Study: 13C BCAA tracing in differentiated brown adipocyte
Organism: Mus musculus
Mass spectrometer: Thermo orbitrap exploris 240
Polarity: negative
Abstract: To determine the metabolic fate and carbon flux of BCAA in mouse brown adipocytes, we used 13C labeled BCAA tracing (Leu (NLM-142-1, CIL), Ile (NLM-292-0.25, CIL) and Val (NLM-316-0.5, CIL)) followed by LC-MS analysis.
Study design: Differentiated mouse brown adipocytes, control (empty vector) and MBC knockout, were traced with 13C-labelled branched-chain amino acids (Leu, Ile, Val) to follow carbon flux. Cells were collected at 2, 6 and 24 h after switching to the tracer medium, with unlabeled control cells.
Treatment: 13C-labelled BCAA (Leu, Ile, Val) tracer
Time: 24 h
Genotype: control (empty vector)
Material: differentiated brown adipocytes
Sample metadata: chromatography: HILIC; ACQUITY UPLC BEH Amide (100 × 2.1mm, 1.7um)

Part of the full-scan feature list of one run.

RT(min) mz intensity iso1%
6.66 236.9530 8.7e4 -
6.66 246.0592 8.6e4 -
6.66 170.0434 8.5e4 -
6.68 166.9961 7.0e5 13
6.68 152.9863 9.0e4 -
6.68 518.9695 7.5e4 -
6.69 248.9993 6.8e5 15
6.69 115.0401 6.0e5 -
6.69 148.0243 4.2e5 16
6.69 334.9999 3.6e5 18
6.69 356.9811 3.5e5 22
6.69 313.0179 3.0e5 -
6.69 229.9919 2.9e5 -
6.69 331.0026 2.5e5 16
6.69 288.9919 2.1e5 17
6.69 245.0474 2.0e5 -
6.69 332.9922 2.0e5 -
6.69 71.0502 2.0e5 -
6.69 370.9945 1.7e5 18
6.69 99.0087 1.7e5 -
6.69 413.0052 1.5e5 23
6.69 344.9751 1.4e5 -
6.69 227.9368 1.3e5 -
6.69 116.0435 1.2e5 -
6.69 438.9846 1.1e5 -
6.69 354.9631 1.0e5 -
6.69 227.0174 9.4e4 -
6.69 266.9986 9.1e4 -
6.69 520.9876 8.2e4 -
6.69 452.9979 7.6e4 -
6.70 119.0350 3.6e5 -
6.70 335.0670 1.3e5 -
6.70 117.0194 1.2e5 -
6.72 163.0522 3.0e5 -
6.72 162.0489 2.3e5 -
6.72 166.0622 1.8e5 -
6.72 228.0643 1.4e5 -
6.72 143.0350 1.1e5 -
6.72 205.0822 7.8e4 -
6.73 161.0455 1.0e6 -
6.73 164.0556 2.1e5 -
6.73 203.0562 1.1e5 -
6.75 164.0387 3.4e5 -
6.75 262.9552 8.2e4 -
6.75 272.8833 7.7e4 -
6.76 112.9858 6.4e5 -
6.76 179.0381 1.2e5 -
6.77 115.0034 5.7e5 -
6.77 308.0989 2.1e5 18
6.77 241.0930 1.3e5 -
6.79 167.0437 3.8e5 9
6.79 190.0632 2.7e5 -
6.79 161.0091 2.6e5 -
6.79 121.0885 2.6e5 -
6.79 286.1022 1.6e5 18
6.79 128.0353 1.3e5 -
6.79 189.0881 9.9e4 -
6.80 313.1131 1.2e6 21
6.80 227.0650 1.1e6 13
6.80 188.0564 5.2e5 -
6.80 249.0469 3.8e5 14
6.80 309.0682 3.4e5 15
6.80 319.0273 2.6e5 -
6.80 127.0513 2.3e5 -
6.80 218.1502 2.3e5 -
6.80 395.1157 2.0e5 30
6.80 331.0502 1.8e5 12
6.80 215.1401 1.7e5 -
6.80 391.0708 1.3e5 18
6.80 477.1190 1.2e5 -
6.80 289.0396 1.2e5 -
6.80 335.0951 1.1e5 -
6.80 413.0528 1.1e5 17
6.80 417.0977 9.6e4 -
6.80 130.9986 8.5e4 -
6.81 87.0087 3.6e5 -
6.81 197.0068 1.9e5 -
6.84 189.0129 6.0e5 -
6.84 186.0383 3.1e5 -
6.84 278.0006 2.5e5 -
6.84 272.0865 2.1e5 18
6.84 245.0755 1.1e5 -
6.87 218.0670 3.0e5 -
6.87 131.0462 2.1e5 -
6.88 182.9968 2.7e5 -
6.88 217.0330 9.4e4 -
6.90 203.0301 6.8e5 -
6.90 269.0020 5.5e5 30
6.90 137.0584 4.0e5 -
6.90 139.0377 2.8e5 18
6.90 204.0335 2.2e5 -
6.90 145.0506 1.9e5 -
6.90 138.0618 1.8e5 -
6.90 244.9395 1.6e5 -
6.90 284.9760 1.4e5 -
6.90 219.0041 1.2e5 -
6.90 312.9920 1.2e5 -
6.90 91.0400 1.2e5 -
6.90 331.0720 1.1e5 -
6.90 247.0200 9.8e4 -
6.90 285.0333 8.3e4 -
6.91 295.0429 3.0e5 8
6.91 205.0094 2.8e5 17
6.91 214.0486 2.2e5 -
6.91 119.0256 1.4e5 -
6.91 317.0249 1.4e5 -
6.91 287.0126 1.1e5 26
6.91 146.9935 1.0e5 -
6.91 443.1405 9.3e4 18
6.91 545.1724 8.7e4 -
6.92 245.0020 1.3e5 19
6.92 142.0122 1.0e5 -
6.95 152.0645 1.7e5 -
6.95 120.0294 1.7e5 14
6.95 221.0043 1.4e5 -
6.97 73.0295 6.2e5 9
6.97 131.0350 2.7e5 -
6.97 99.0087 1.3e5 -
6.97 134.0472 1.1e5 -
6.97 143.9915 1.0e5 -
6.97 230.0395 8.9e4 -
6.98 324.0509 1.1e5 -
6.99 242.0800 5.6e5 -
6.99 154.0622 4.2e5 -
6.99 253.0095 3.1e5 -
6.99 398.1193 2.8e5 -
6.99 104.0353 2.8e5 -
6.99 179.0377 1.5e5 -
6.99 171.0063 1.1e5 -
6.99 400.0987 1.1e5 -
6.99 420.1015 1.0e5 -
6.99 480.1228 9.6e4 -
6.99 338.0989 8.4e4 -
6.99 302.1012 7.5e4 -
7.01 193.0354 1.1e6 7
7.01 330.0768 9.9e5 19
7.01 155.0018 7.3e5 -
7.01 74.0247 3.4e5 -
7.01 352.0580 8.9e4 -
7.01 200.0541 7.9e4 -
7.02 146.9660 5.9e5 -
7.02 278.0006 1.5e5 -
7.02 232.9791 9.5e4 -
7.03 194.9059 3.5e5 -
7.03 235.9536 2.7e5 -
7.03 328.9844 1.6e5 -
7.03 313.9311 9.9e4 -
7.05 175.0432 1.5e5 -
7.06 340.0578 4.7e5 -
7.06 251.0149 2.6e5 -
7.06 103.0401 2.2e5 -
7.06 443.1406 2.1e5 -
7.06 135.9806 2.0e5 -
7.06 85.0294 1.8e5 -
7.06 169.0118 1.8e5 -
7.06 258.9823 1.0e5 -
7.06 387.0258 9.3e4 -
7.06 410.9871 7.9e4 -
7.06 503.1617 7.9e4 -
7.06 126.9051 7.9e4 -
7.08 298.1145 1.1e6 -
7.08 182.0224 8.2e5 -
7.08 145.0619 8.1e5 -
7.08 223.0201 7.5e5 -
7.08 325.1254 6.2e5 16
7.08 200.0330 4.0e5 -
7.08 246.9813 2.9e5 -
7.08 305.0232 2.7e5 -
7.08 299.0064 2.6e5 -
7.08 131.0462 2.6e5 -
7.08 344.1017 2.3e5 -
7.08 263.0125 2.3e5 -
7.08 116.9286 2.2e5 -
7.08 334.1258 2.2e5 -
7.08 282.0335 1.9e5 -
7.08 173.0931 1.9e5 -
7.08 321.0804 1.7e5 -
7.08 229.0329 1.5e5 -
7.08 260.9803 1.3e5 -
7.08 166.9837 1.2e5 -
7.08 71.0137 1.2e5 -
7.08 164.0387 1.1e5 -
7.08 365.0315 1.1e5 -
7.08 168.9894 9.9e4 -
7.08 403.0832 8.7e4 -
7.08 227.0051 8.7e4 -
7.08 641.0907 8.4e4 -
7.08 156.9123 7.9e4 -
7.08 122.0725 7.8e4 -
7.09 366.1085 1.2e6 -
7.09 547.1687 1.2e6 14
7.09 222.0620 1.1e6 -
7.09 278.0259 9.7e5 -
7.09 284.0989 8.2e5 -
7.09 283.0298 6.8e5 -
7.09 87.0087 6.3e5 9
7.09 114.0197 6.0e5 11
7.09 119.0350 5.6e5 -
7.09 261.0592 5.5e5 -
7.09 104.0353 5.5e5 -
